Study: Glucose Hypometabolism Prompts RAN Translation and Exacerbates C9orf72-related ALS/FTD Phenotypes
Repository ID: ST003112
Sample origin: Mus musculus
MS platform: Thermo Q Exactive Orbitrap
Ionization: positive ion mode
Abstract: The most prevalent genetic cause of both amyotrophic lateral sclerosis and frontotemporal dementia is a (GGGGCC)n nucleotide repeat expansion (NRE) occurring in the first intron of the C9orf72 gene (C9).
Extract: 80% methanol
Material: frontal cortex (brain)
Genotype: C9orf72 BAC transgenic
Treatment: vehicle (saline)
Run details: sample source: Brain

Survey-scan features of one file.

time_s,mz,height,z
565,196.037,7.2e4,-
565,176.992,4.7e4,-
566,155.010,2.4e5,-
566,786.161,1.7e5,-
566,210.053,1.6e5,-
566,469.196,9.5e4,-
566,199.180,7.7e4,-
567,329.157,1.5e5,-
567,221.018,8.4e4,-
569,362.082,4.3e5,-
569,261.117,1.3e5,-
569,198.112,1.3e5,-
569,553.167,1.1e5,-
569,523.197,9.8e4,-
569,235.024,9.4e4,-
569,340.099,8.9e4,-
569,186.185,8.9e4,-
570,184.073,3.5e5,-
570,284.106,3.3e5,-
570,241.129,2.9e5,-
570,794.296,2.3e5,-
570,316.162,1.7e5,-
570,356.077,1.2e5,-
571,673.298,3.0e5,-
571,124.999,1.8e5,-
571,361.086,1.1e5,-
571,124.998,6.7e4,-
572,259.107,3.8e5,-
572,777.348,2.5e5,-
572,72.055,2.3e5,-
572,493.152,1.4e5,-
572,283.109,7.0e4,-
573,258.121,4.5e5,-
575,87.079,3.6e5,-
576,132.045,4.0e5,-
576,782.384,1.9e5,-
576,271.070,1.7e5,-
576,72.081,4.7e4,-
577,678.335,3.8e5,1
577,263.119,1.1e5,-
578,115.050,4.6e5,-
579,87.078,4.3e5,-
579,809.402,3.1e5,1
579,918.490,1.9e5,-
581,255.144,3.1e5,-
581,87.055,6.7e4,-
582,72.055,3.5e5,-
582,177.074,1.5e5,-
583,417.199,1.6e5,-
584,168.076,1.9e5,-
585,132.117,4.4e5,-
585,245.135,2.2e5,-
587,249.155,2.6e5,-
587,115.063,2.1e5,-
587,130.062,1.2e5,-
588,132.112,2.1e5,-
588,127.061,1.1e5,-
588,376.175,6.6e4,-
589,186.105,3.2e5,-
589,112.050,2.5e5,-
589,161.092,1.8e5,-
589,122.096,1.5e5,-
589,438.178,5.3e4,-
590,74.060,3.4e5,-
590,172.152,1.7e5,-
590,126.127,1.5e5,-
590,307.109,1.1e5,-
590,383.146,1.1e5,-
590,114.128,1.0e5,-
591,126.103,2.9e5,-
591,128.045,1.2e5,-
593,252.077,2.2e5,-
593,285.082,1.6e5,-
593,130.086,1.3e5,-
593,90.058,9.3e4,-
594,277.161,3.4e5,-
594,119.089,9.7e4,-
595,132.037,3.4e5,-
595,287.145,2.4e5,-
595,132.120,2.2e5,-
595,133.061,2.0e5,-
595,164.029,1.9e5,-
595,195.122,1.7e5,-
595,176.040,1.6e5,-
595,162.112,1.5e5,-
595,89.059,9.6e4,-
595,117.102,7.8e4,-
596,206.077,1.9e5,-
596,132.121,1.3e5,-
596,106.086,4.5e4,-
597,189.123,4.2e5,-
597,159.157,1.1e5,-
597,128.081,5.0e4,-
599,210.053,1.5e5,-
599,241.227,1.0e5,-
599,200.040,9.8e4,-
599,96.044,9.6e4,-
599,103.086,8.5e4,-
599,141.065,8.2e4,-
599,225.071,7.3e4,-
599,235.024,6.8e4,-
599,126.091,6.7e4,-
600,130.050,4.3e5,-
600,137.071,1.6e5,-
600,101.071,8.4e4,-
600,186.123,7.6e4,-
600,198.168,6.2e4,-
600,100.112,3.4e4,-
601,110.027,4.2e5,-
601,178.058,4.0e5,-
601,194.102,2.5e5,-
601,322.106,1.5e5,-
601,291.021,1.4e5,-
601,140.010,9.1e4,-
601,173.021,7.9e4,-
601,233.914,6.9e4,-
601,138.091,6.4e4,-
601,204.122,5.6e4,-
601,304.174,5.0e4,-
601,186.185,4.8e4,-
602,146.980,3.8e5,-
602,184.096,3.7e5,-
602,176.091,3.3e5,-
602,112.087,3.1e5,-
602,236.112,1.7e5,-
602,116.107,1.0e5,-
602,108.081,9.3e4,-
602,193.143,6.7e4,-
602,124.076,6.4e4,-
602,111.074,6.4e4,-
602,120.101,6.4e4,-
602,97.076,5.9e4,-
602,344.088,2.3e4,-
604,191.040,4.2e5,-
604,269.039,3.6e5,-
604,111.055,2.4e5,-
604,234.076,1.7e5,-
604,175.107,1.6e5,-
604,268.103,1.3e5,-
604,156.071,1.1e5,-
604,370.196,1.0e5,-
604,279.118,8.7e4,-
604,120.080,8.2e4,-
604,169.079,7.7e4,-
604,279.100,7.5e4,-
604,259.091,7.1e4,-
604,172.115,7.1e4,-
604,131.117,6.0e4,-
604,200.022,5.6e4,-
604,72.081,5.6e4,-
604,129.102,5.6e4,-
605,245.106,3.7e5,-
605,391.283,3.4e5,-
605,315.126,2.9e5,-
605,536.164,2.5e5,-
605,194.117,2.3e5,-
605,151.047,2.2e5,-
605,278.124,2.2e5,-
605,102.091,2.1e5,-
605,163.053,1.7e5,-
605,246.181,1.6e5,-
605,316.054,1.5e5,-
605,199.180,1.2e5,-
605,610.182,1.2e5,-
605,170.096,1.2e5,-
605,198.123,8.1e4,-
605,128.107,7.8e4,-
605,138.054,7.8e4,-
605,239.138,5.5e4,-
605,219.097,2.9e4,-
606,367.149,4.1e5,1
606,278.145,1.4e5,-
606,207.123,1.3e5,-
606,158.117,8.3e4,-
606,113.071,6.7e4,-
606,302.145,6.7e4,-
606,306.154,3.2e4,-
607,190.118,3.2e5,-
607,349.116,3.1e5,1
607,358.163,2.5e5,-
607,157.074,2.3e5,-
607,207.018,1.7e5,-
607,146.165,1.5e5,-
607,565.155,1.3e5,-
607,209.017,8.1e4,-
607,149.070,8.0e4,-
610,130.060,1.3e5,-
610,173.092,6.3e4,-
611,172.073,1.4e5,-
611,85.047,1.3e5,-
611,112.039,1.1e5,-
612,104.065,4.6e5,-
612,419.086,2.1e5,-
612,418.158,2.1e5,-
612,810.129,1.6e5,-
613,104.062,2.6e5,-
613,544.101,2.1e5,-
613,260.134,7.6e4,-
614,126.011,2.4e5,-
614,247.096,2.0e5,-
614,189.030,1.8e5,-
614,918.215,1.6e5,-
614,205.129,1.5e5,-
614,85.052,6.9e4,-
614,375.153,5.7e4,-
615,147.056,4.4e5,-
615,145.097,4.1e5,-
615,130.056,4.0e5,-
615,354.099,3.8e5,-
615,126.006,3.0e5,-
615,750.195,2.6e5,-
615,158.096,2.4e5,-
615,250.139,2.2e5,-
615,215.069,1.6e5,-
615,290.134,7.7e4,-
617,147.095,3.9e5,-
617,625.182,3.5e5,-
617,129.074,2.7e5,-
617,149.037,1.6e5,-
617,158.117,1.3e5,-
617,399.101,8.1e4,-
617,130.064,6.4e4,-
617,71.902,4.8e4,-
618,751.093,3.9e5,-
618,854.155,3.3e5,-
618,398.032,3.3e5,-
618,80.049,2.3e5,-
618,147.089,2.1e5,-
618,773.074,1.8e5,-
618,104.098,1.6e5,-
618,147.103,1.5e5,-
618,979.169,1.4e5,-
618,144.048,1.3e5,-
618,104.086,1.2e5,-
619,176.091,2.9e5,-
619,252.034,2.9e5,-
619,82.065,2.1e5,-
619,168.048,2.1e5,-
619,643.105,2.0e5,-
619,130.022,1.4e5,-
619,163.977,1.2e5,-
619,398.108,1.1e5,-
620,523.046,2.7e5,-
620,131.162,1.8e5,-
620,395.072,1.8e5,-
620,560.141,1.3e5,-
620,80.964,1.3e5,-
620,211.074,1.2e5,-
620,435.127,1.2e5,-
620,115.063,1.1e5,-
620,685.154,7.9e4,-
620,876.105,6.3e4,-
620,185.059,4.9e4,-
621,413.175,1.3e5,-
621,144.045,8.4e4,-
622,666.130,1.5e5,-
622,207.018,1.4e5,-
622,456.181,1.4e5,-
622,332.094,1.2e5,-
622,99.055,1.1e5,-
622,174.127,1.1e5,-
622,164.128,9.8e4,-
622,273.018,8.9e4,-
622,279.100,5.7e4,-
624,574.093,3.6e5,1
624,258.064,1.2e5,-
624,246.021,9.9e4,-
624,132.065,9.8e4,-
624,162.112,9.6e4,-
624,84.081,8.3e4,-
624,251.184,2.8e4,-
625,201.015,1.2e5,-
625,205.118,9.7e4,-
625,89.048,8.1e4,-
625,138.091,7.7e4,-
625,209.017,7.0e4,-
625,240.053,6.3e4,-
625,104.088,3.0e4,-
626,124.087,3.2e5,-
626,132.071,2.0e5,1
626,265.084,1.4e5,-
626,207.124,1.3e5,-
626,172.152,1.0e5,-
626,189.086,9.6e4,-
626,119.089,8.4e4,-
626,88.112,5.7e4,-
627,122.096,1.9e5,-
627,789.129,1.6e5,1
627,914.141,8.5e4,-
627,113.107,8.5e4,-
627,247.128,8.3e4,-
627,173.092,7.9e4,-
627,102.066,7.5e4,-
627,179.063,6.5e4,-
627,97.039,6.3e4,-
627,169.097,6.1e4,-
627,139.086,5.6e4,-
627,186.034,5.5e4,-
627,182.048,5.1e4,-
627,486.279,2.6e4,-
628,175.107,2.4e5,-
628,87.055,1.8e5,-
628,201.053,1.6e5,-
628,258.074,1.6e5,-
628,389.238,9.0e4,-
628,152.070,7.9e4,-
628,136.021,7.9e4,-
628,536.164,7.5e4,-
628,508.103,6.7e4,-
628,117.102,6.4e4,-
628,127.050,6.2e4,-
628,247.139,5.7e4,-
630,79.029,1.1e5,-
630,128.107,9.9e4,-
630,132.083,9.7e4,-
630,73.789,9.2e4,-
630,157.060,7.6e4,-
630,329.192,6.9e4,-
630,165.113,6.1e4,-
630,94.052,5.7e4,-
630,278.124,5.5e4,-
630,153.076,2.9e4,-
631,161.128,2.0e5,-
631,116.034,1.9e5,-
631,202.122,1.2e5,-
631,466.091,8.8e4,-
631,591.105,8.1e4,-
631,234.116,7.8e4,-
631,172.169,6.6e4,-
631,186.185,6.2e4,-
631,147.060,5.8e4,-
631,136.112,5.5e4,-
631,155.042,5.1e4,-
631,182.031,3.9e4,-
631,329.004,2.4e4,-
632,132.071,2.4e5,-
632,132.081,2.3e5,-
632,291.154,2.2e5,-
632,332.561,1.3e5,-
632,134.081,1.3e5,-
632,206.077,1.3e5,-
632,248.169,7.0e4,-
632,119.058,6.9e4,-
632,112.075,5.0e4,-
632,105.110,4.6e4,-
632,686.096,4.5e4,-
632,130.069,4.5e4,-
632,140.070,4.4e4,-
632,252.143,4.2e4,-
632,124.112,4.2e4,-
632,327.007,4.1e4,-
632,101.034,4.1e4,-
633,228.110,3.1e5,-
633,236.123,2.1e5,-
633,165.051,2.0e5,-
633,438.200,2.0e5,-
633,181.108,1.8e5,-
633,358.163,1.5e5,-
633,341.077,1.4e5,-
633,249.095,1.2e5,-
633,246.155,1.1e5,-
633,198.087,1.1e5,-
633,248.112,1.0e5,-
633,291.118,9.7e4,-
633,288.064,9.1e4,-
633,209.103,9.0e4,-
633,170.096,8.9e4,-
633,204.134,8.7e4,-
633,138.055,8.6e4,-
633,172.116,8.4e4,-
633,199.180,8.4e4,-
633,233.914,7.9e4,-
633,329.148,7.7e4,-
633,163.071,7.5e4,-
633,167.081,6.9e4,-
633,235.912,6.3e4,-
633,82.048,5.6e4,-
633,142.086,5.0e4,-
633,134.058,4.5e4,-
633,140.001,4.2e4,-
633,157.097,4.1e4,-
634,110.071,4.4e5,-
634,112.087,4.1e5,-
634,117.066,3.0e5,-
634,132.082,2.6e5,-
634,320.036,1.8e5,-
634,217.060,8.9e4,-
634,186.123,7.0e4,-
634,214.098,6.7e4,-
634,879.170,6.6e4,-
634,488.073,6.6e4,-
634,401.213,6.3e4,-
634,143.081,5.9e4,-
634,168.076,5.4e4,-
634,420.162,5.3e4,-
634,152.081,5.3e4,-
634,185.092,5.3e4,-
634,206.113,5.2e4,-
634,350.120,5.1e4,-
634,181.097,3.4e4,-
